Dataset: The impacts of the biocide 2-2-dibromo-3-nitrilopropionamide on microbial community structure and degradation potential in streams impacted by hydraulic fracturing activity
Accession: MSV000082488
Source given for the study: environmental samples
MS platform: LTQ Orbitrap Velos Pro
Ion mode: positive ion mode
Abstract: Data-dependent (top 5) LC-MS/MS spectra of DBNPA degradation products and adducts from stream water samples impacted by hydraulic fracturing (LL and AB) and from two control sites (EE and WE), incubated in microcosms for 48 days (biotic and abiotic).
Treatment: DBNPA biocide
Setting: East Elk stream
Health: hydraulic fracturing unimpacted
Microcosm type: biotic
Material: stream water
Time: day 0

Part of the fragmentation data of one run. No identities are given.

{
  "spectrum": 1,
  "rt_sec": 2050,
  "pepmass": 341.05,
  "ions": [[323.019,100],[294.254,24],[312.265,10],[295.238,9],[322.035,8],[295.258,4],[324.987,4],[168.175,4],[323.196,3],[313.269,2]]
}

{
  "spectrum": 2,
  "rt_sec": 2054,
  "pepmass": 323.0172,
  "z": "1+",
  "ions": [[323.019,100],[295.024,53],[251.034,43],[305.028,19],[223.039,5],[267.029,1]]
}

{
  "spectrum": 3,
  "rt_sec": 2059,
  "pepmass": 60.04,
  "ions": [[51.831,100],[57.442,96],[51.243,94],[57.203,92],[53.347,87],[57.178,86],[52.124,83],[53.809,83],[57.897,79],[51.102,72]]
}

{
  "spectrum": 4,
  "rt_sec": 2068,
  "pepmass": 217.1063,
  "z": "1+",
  "ions": [[155.070,100],[199.097,47],[173.081,45],[111.044,6],[111.081,5],[83.085,2],[136.063,2]]
}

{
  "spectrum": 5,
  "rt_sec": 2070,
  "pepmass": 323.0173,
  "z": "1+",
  "ions": [[304.024,100],[323.019,78],[295.024,54],[251.034,41],[305.028,22],[223.039,4],[175.003,2]]
}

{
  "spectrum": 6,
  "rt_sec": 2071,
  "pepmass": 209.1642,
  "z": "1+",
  "ions": [[100.112,100],[139.087,94],[127.087,61],[209.165,17],[110.060,12],[192.138,10],[96.081,6],[190.933,6],[83.086,5],[84.081,4],[82.065,3],[98.096,3],[122.060,3],[166.159,2]]
}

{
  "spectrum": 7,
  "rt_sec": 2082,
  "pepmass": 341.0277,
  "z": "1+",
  "ions": [[324.022,100],[323.253,73],[323.019,62],[324.086,35],[324.987,20],[323.037,15],[325.987,13],[324.253,10],[295.257,9],[267.961,8],[323.197,6],[295.993,5],[324.879,4],[333.270,4],[323.071,3],[313.054,3],[119.951,3],[324.271,3],[323.885,3],[324.199,3],[296.082,3],[313.096,3],[295.043,3],[297.038,2],[313.267,2],[332.263,2],[209.165,2],[181.065,2],[323.107,2],[296.241,2]]
}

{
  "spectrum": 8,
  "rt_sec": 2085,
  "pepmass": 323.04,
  "ions": [[304.024,100],[295.024,59],[251.034,45],[305.028,23],[223.039,5],[175.003,2]]
}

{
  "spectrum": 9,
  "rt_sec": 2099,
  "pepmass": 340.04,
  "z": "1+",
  "ions": [[322.035,100],[322.249,68],[321.003,13],[295.024,6],[322.006,4],[209.165,3],[322.073,2]]
}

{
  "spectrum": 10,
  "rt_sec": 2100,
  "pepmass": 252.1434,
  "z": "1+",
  "ions": [[104.107,100],[132.102,36],[223.039,20],[179.049,18],[243.066,10],[175.003,9],[224.043,7],[180.053,6],[151.054,6],[195.044,4],[167.049,4],[139.054,4],[176.006,2],[152.058,2]]
}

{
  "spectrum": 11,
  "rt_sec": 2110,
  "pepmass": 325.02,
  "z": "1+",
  "ions": [[296.028,100],[325.025,78],[252.038,72],[306.030,17],[251.035,9],[224.043,8],[295.024,6],[268.033,2]]
}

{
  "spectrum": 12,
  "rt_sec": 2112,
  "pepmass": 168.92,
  "ions": [[151.075,100],[147.068,81],[127.039,60],[151.112,46],[123.080,42],[152.094,31],[141.091,31],[120.024,26],[150.914,25],[109.065,22],[151.895,21],[151.086,19],[125.060,18],[141.055,16],[70.951,16],[83.018,16],[167.049,15],[57.986,15],[136.010,13],[143.897,13],[108.098,13],[132.117,13]]
}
